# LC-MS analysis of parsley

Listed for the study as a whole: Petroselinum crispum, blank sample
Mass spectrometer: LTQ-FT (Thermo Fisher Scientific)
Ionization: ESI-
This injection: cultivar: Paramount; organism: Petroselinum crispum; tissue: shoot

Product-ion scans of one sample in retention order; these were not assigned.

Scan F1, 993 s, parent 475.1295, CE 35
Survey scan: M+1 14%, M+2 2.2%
305.026 100
343.065 40

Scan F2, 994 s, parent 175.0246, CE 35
58.951 2
70.960 9
72.960 2
84.948 4
87.013 2
101.031 3
113.007 8
114.906 100
126.993 3
130.922 4

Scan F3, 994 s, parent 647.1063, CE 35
262.849 3
265.127 23
305.124 18
379.187 3
397.294 11
415.212 30
457.201 3
467.405 3
513.004 11
514.459 3
529.193 7
555.181 7
573.342 16
586.185 22
587.293 84
605.316 100
615.171 49
629.136 6

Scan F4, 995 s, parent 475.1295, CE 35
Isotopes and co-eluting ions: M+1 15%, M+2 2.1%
304.987 100
343.068 44

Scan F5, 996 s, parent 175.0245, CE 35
58.969 2
70.988 7
72.927 1
84.953 4
86.975 2
101.035 3
112.996 8
114.889 100
126.969 2
130.846 4

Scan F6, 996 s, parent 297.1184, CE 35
88.892 3
119.041 2
135.003 1
137.143 1
157.014 1
160.973 3
181.021 3
251.118 100
269.331 2
279.022 1
281.906 3

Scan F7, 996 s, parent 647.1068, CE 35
265.169 15
283.075 5
305.033 11
377.207 3
379.331 15
397.318 12
415.271 28
453.137 3
471.403 2
513.007 8
514.212 9
529.294 8
555.164 8
586.427 15
587.404 56
605.292 100
615.202 44
629.364 5

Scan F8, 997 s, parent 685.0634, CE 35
217.022 3
241.062 1
259.125 2
303.118 7
321.033 8
343.015 25
345.135 7
363.150 3
437.271 2
521.258 20
539.126 6
550.523 1
581.309 15
625.292 14
667.265 100

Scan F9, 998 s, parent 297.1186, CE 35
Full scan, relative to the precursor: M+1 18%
88.933 1
160.945 2
178.896 1
180.915 2
217.074 1
225.059 2
238.156 1
251.147 100

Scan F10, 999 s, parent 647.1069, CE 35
265.086 21
283.002 5
305.152 14
379.330 9
397.180 20
415.280 26
513.090 7
515.043 8
528.996 6
555.255 7
568.495 5
573.362 10
586.318 23
587.276 86
597.401 5
605.307 100
615.354 41
629.470 7

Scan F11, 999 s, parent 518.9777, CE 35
175.181 58
237.154 13
298.973 13
305.012 18
324.883 17
343.126 100
347.059 70
357.053 20
385.100 89
421.368 7
458.808 15
501.070 21

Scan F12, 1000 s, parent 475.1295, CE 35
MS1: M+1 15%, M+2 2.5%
133.928 5
311.843 6
326.012 33
328.908 13
342.109 68
343.667 29
347.159 8
363.156 6
378.127 22
385.470 12
414.443 7
430.439 42
447.392 57
457.229 10
458.080 100

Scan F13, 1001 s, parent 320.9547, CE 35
204.980 3
247.063 3
258.837 1
260.936 100
275.320 1
275.984 5
276.936 3
303.027 9

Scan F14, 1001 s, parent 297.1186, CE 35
134.986 2
143.043 2
179.046 3
208.944 1
223.131 1
251.172 100
269.017 4

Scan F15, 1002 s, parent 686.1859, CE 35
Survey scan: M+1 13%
217.123 2
303.143 6
321.125 5
343.107 12
344.082 10
345.327 4
363.110 6
509.942 4
521.137 4
522.169 16
539.281 8
540.174 9
551.993 4
581.222 10
582.308 23
626.018 15
667.224 21
668.306 100

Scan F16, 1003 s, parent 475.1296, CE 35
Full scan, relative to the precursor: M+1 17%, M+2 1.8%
166.911 21
300.132 68
304.170 18
335.354 36
341.896 68
343.119 30
354.972 31
358.924 11
370.057 22
371.860 11
386.131 13
389.066 18
392.093 43
412.010 8
429.932 17
432.345 4
445.468 18
457.690 100

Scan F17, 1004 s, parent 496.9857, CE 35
305.087 2
321.031 16
322.826 2
324.966 8
362.985 100
374.796 1
392.949 3
409.317 4
435.171 1
453.113 1
479.266 1

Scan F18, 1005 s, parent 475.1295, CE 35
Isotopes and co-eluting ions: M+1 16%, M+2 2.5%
132.947 5
226.099 50
308.704 10
341.308 16
342.024 100
378.049 64
387.083 8
390.196 62
402.200 12
412.057 41
414.073 14
457.802 16
458.520 23

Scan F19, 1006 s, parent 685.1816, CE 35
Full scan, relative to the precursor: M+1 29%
217.111 2
285.086 1
303.122 8
321.117 2
343.089 34
345.099 7
362.661 2
363.264 4
437.178 3
479.266 2
509.171 2
521.235 23
527.348 1
539.171 11
550.977 2
581.214 18
625.220 14
667.248 100

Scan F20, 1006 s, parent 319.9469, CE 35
175.065 2
204.949 4
229.880 1
246.901 3
260.967 100
275.236 2
276.008 10
277.019 3
303.010 12

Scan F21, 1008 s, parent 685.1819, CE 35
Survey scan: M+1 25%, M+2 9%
217.154 2
302.974 6
321.198 3
343.090 23
345.130 5
363.126 3
521.178 17
539.182 8
581.221 18
625.243 12
643.271 2
667.255 100

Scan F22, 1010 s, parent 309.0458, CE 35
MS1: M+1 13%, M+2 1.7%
114.912 7
128.148 3
129.124 1
132.920 100
143.002 4
161.973 5
162.919 1
175.006 18
179.112 8
180.110 1
210.116 1
254.088 28
255.089 7
264.935 1
272.164 34
273.094 7
290.090 30
291.127 43

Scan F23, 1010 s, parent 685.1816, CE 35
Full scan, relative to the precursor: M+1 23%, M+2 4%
198.830 2
216.979 2
303.006 6
321.080 6
343.021 21
345.188 7
363.101 3
437.273 1
521.186 23
527.262 1
539.138 9
551.070 4
581.300 20
625.272 12
667.189 100

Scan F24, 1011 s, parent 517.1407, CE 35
175.067 100
212.996 32
318.926 17
324.127 18
345.278 27
355.187 19
382.831 44
401.905 48

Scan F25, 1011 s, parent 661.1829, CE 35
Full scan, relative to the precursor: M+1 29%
321.080 3
361.260 3
381.183 2
393.360 3
411.311 6
435.376 4
453.222 7
471.280 58
495.256 3
513.273 21
527.378 2
567.284 9
585.269 33
601.242 8
619.303 15
629.266 100
630.070 3
643.229 15

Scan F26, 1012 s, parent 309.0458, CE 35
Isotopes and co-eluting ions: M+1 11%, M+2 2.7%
114.976 7
127.980 4
129.076 1
132.975 100
143.028 3
162.042 4
174.961 15
178.990 4
180.080 1
215.099 1
254.157 31
255.038 10
263.089 2
272.061 34
273.174 12
281.062 1
290.056 26
291.067 32

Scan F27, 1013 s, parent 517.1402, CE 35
175.118 22
343.151 28
345.081 100
401.057 38
412.952 43
431.287 86
498.386 55

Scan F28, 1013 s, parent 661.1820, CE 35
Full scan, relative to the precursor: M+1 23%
321.133 2
391.048 2
411.180 10
421.273 2
453.132 10
471.336 58
495.277 3
507.299 3
513.204 24
563.294 3
567.326 17
583.519 2
585.368 40
586.311 2
601.299 9
619.399 8
629.288 100
643.244 23

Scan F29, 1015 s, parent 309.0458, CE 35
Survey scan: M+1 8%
114.903 7
128.089 4
132.994 100
143.015 3
161.932 6
175.044 18
179.116 8
210.185 1
254.089 39
255.204 9
263.192 1
272.180 42
273.187 10
290.173 31
291.066 27

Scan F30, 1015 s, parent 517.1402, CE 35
175.068 24
383.080 100
499.178 24
502.403 47

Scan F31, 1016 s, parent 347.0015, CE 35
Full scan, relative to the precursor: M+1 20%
114.950 4
132.910 11
175.039 100
190.860 5
287.040 2
311.140 1
328.976 3

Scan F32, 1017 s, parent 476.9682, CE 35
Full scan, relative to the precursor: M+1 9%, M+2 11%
300.116 1
304.985 100
343.011 54
348.983 2
372.977 2
430.687 1
433.354 1
458.980 2

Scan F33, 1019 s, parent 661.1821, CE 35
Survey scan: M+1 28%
365.239 2
391.308 3
393.241 5
429.351 3
453.297 6
471.290 81
495.083 6
507.314 3
513.337 23
525.489 2
527.037 3
567.292 14
585.340 45
601.300 11
615.283 2
619.356 13
629.369 100
643.120 22

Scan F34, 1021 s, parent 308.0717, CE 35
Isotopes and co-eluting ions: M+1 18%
115.084 1
127.948 9
133.033 3
134.082 3
143.118 9
146.003 2
161.971 10
169.942 1
179.049 17
197.146 2
210.210 4
215.137 1
232.835 1
254.144 91
272.215 100
290.136 76

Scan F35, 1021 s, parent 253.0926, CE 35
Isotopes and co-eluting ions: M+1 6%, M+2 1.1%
134.053 11
137.941 12
163.965 18
165.216 7
179.003 45
191.223 6
206.252 13
208.210 100
210.001 23
235.821 35

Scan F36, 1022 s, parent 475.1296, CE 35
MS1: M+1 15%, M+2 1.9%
132.851 68
260.770 11
268.813 14
298.836 19
303.109 25
329.244 13
333.130 32
337.279 24
341.051 39
347.180 9
359.098 22
370.951 9
385.460 29
388.927 32
411.123 16
444.172 44
456.905 100
457.990 10

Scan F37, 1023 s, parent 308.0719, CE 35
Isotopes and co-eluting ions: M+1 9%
128.030 7
132.957 3
134.076 2
142.965 10
146.148 1
161.979 9
171.134 2
179.101 19
210.055 4
215.134 1
233.095 1
242.087 1
254.062 97
263.853 1
272.126 100
290.033 70

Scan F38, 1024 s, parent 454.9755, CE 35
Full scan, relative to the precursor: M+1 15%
260.895 2
303.245 3
321.042 100
326.932 1
350.805 2
383.274 12

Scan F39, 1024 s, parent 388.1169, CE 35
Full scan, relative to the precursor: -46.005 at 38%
341.405 16
342.180 100
346.159 1

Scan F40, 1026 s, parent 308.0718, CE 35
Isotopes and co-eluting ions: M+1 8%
127.909 13
133.116 3
133.965 3
142.990 10
161.949 10
171.029 2
178.936 20
210.060 5
215.038 1
236.174 2
242.260 2
254.078 88
272.121 100
290.043 71

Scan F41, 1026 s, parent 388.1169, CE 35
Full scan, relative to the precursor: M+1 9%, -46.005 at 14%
341.221 8
342.178 100
343.994 1

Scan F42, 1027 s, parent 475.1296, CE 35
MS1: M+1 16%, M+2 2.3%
132.857 73
226.170 23
268.776 31
298.891 31
302.353 13
302.976 28
329.257 30
337.338 19
341.016 100
343.084 17
344.660 15
351.059 9
385.222 85
411.182 28
429.258 20
431.395 9
456.656 34
457.412 35

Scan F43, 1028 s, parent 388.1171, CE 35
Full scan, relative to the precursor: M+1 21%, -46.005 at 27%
341.182 11
342.157 100

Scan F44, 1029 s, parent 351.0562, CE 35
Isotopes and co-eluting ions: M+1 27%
112.931 2
132.881 4
135.041 3
171.069 9
174.967 100
209.172 1
214.793 3
222.841 2
239.270 2
247.134 7
253.007 2
289.128 3
305.124 13
307.040 1
308.007 1
317.995 1
324.837 2
333.010 6

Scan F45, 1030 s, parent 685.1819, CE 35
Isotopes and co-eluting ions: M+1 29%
217.021 3
303.019 3
320.886 3
322.074 1
343.208 2
344.014 2
345.266 3
363.226 9
521.376 10
522.197 10
539.037 3
540.064 2
581.677 8
582.441 5
625.302 2
626.196 8
667.458 23
668.227 100

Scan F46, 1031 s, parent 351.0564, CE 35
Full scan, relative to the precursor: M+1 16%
115.001 2
127.040 3
133.077 4
170.968 2
175.069 100
176.922 2
179.146 1
208.928 1
247.115 1
291.204 2
305.096 8
307.266 8
333.023 6

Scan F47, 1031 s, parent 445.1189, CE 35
264.250 8
268.920 57
273.081 72
302.738 7
305.042 8
309.180 19
311.032 37
328.110 7
328.922 13
341.321 28
347.001 71
348.960 5
355.227 18
383.327 21
398.984 100
409.151 20
414.903 9
426.784 15

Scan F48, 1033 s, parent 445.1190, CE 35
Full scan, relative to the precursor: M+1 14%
132.950 12
175.062 55
203.187 10
237.095 8
268.974 55
273.294 7
307.124 26
310.994 72
328.892 10
341.287 36
347.142 100
353.032 28
355.156 15
385.183 24
398.843 21
408.897 21
418.856 15
427.269 32

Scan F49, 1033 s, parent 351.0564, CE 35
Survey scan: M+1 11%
114.954 2
127.073 3
133.080 3
159.115 2
171.028 3
173.823 1
175.002 100
179.043 2
234.730 1
245.123 1
246.979 3
264.303 2
266.977 1
290.969 4
305.227 12
307.063 3
332.388 2
333.092 2

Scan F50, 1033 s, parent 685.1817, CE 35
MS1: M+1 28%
217.035 4
302.918 7
342.903 5
344.009 4
345.070 4
346.259 3
363.324 8
509.980 4
521.209 11
522.197 15
539.027 3
540.223 5
581.265 7
582.234 12
625.348 4
626.294 9
667.228 54
668.173 100

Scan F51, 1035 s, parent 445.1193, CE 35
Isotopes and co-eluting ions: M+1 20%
132.930 3
210.906 12
269.000 41
270.755 14
292.032 15
311.000 84
315.833 9
329.130 7
329.891 9
341.189 36
347.293 48
355.096 23
382.980 21
398.951 100
401.126 37
408.900 10
426.742 64

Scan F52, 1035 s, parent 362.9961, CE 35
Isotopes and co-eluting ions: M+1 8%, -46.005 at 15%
110.960 5
114.905 1
132.943 7
173.054 1
191.007 100
258.944 2
274.938 1
289.121 2
301.047 2
303.042 39
317.040 2
318.947 3
344.881 5

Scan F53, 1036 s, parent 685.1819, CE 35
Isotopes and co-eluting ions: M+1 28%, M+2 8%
303.827 4
320.970 3
322.143 6
343.003 4
344.069 5
362.945 3
417.242 3
479.321 3
520.986 4
522.182 15
539.061 3
540.107 6
552.041 3
582.149 15
626.196 17
667.184 16
668.167 100
668.799 3

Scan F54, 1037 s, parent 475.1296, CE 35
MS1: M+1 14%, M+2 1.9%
133.992 27
283.933 10
300.071 37
301.899 15
304.875 15
330.304 9
342.184 11
343.017 4
347.098 5
348.315 12
355.914 8
378.209 8
388.094 6
426.395 7
429.780 15
432.930 10
458.098 100

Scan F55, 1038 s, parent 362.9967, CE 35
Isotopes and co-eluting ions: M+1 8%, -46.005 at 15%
110.919 4
132.921 6
191.001 100
258.957 3
303.036 46
317.030 2
319.076 1
345.101 4

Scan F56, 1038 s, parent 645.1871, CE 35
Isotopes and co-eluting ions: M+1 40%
320.927 2
349.352 2
377.084 2
392.984 3
403.227 3
417.367 2
435.189 4
453.216 12
463.373 2
470.202 2
481.166 3
495.159 2
513.231 33
535.269 4
567.326 36
585.351 100
603.136 10
626.975 4

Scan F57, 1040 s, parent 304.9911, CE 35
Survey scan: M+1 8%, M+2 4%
115.006 6
132.928 100
244.975 3
287.194 1

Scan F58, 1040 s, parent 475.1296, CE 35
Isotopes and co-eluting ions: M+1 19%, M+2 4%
133.043 84
134.092 37
270.930 23
300.143 24
304.354 19
309.880 31
320.897 29
329.192 15
339.978 20
341.911 100
347.266 73
357.176 27
371.880 46
385.652 20
386.303 79
431.794 73
443.259 36
457.654 56

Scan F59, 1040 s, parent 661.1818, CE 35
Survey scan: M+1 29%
364.332 3
454.254 8
471.304 47
472.428 32
496.359 5
513.272 7
514.318 17
567.262 5
568.396 7
585.285 19
586.294 18
601.142 4
602.305 9
620.392 11
629.211 26
630.322 100
643.401 9
644.405 23

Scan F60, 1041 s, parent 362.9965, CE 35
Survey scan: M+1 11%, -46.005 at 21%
110.953 5
132.963 5
173.036 1
191.049 100
231.124 2
259.016 2
264.880 2
303.073 41
317.136 2
318.871 1
333.275 1
344.978 6
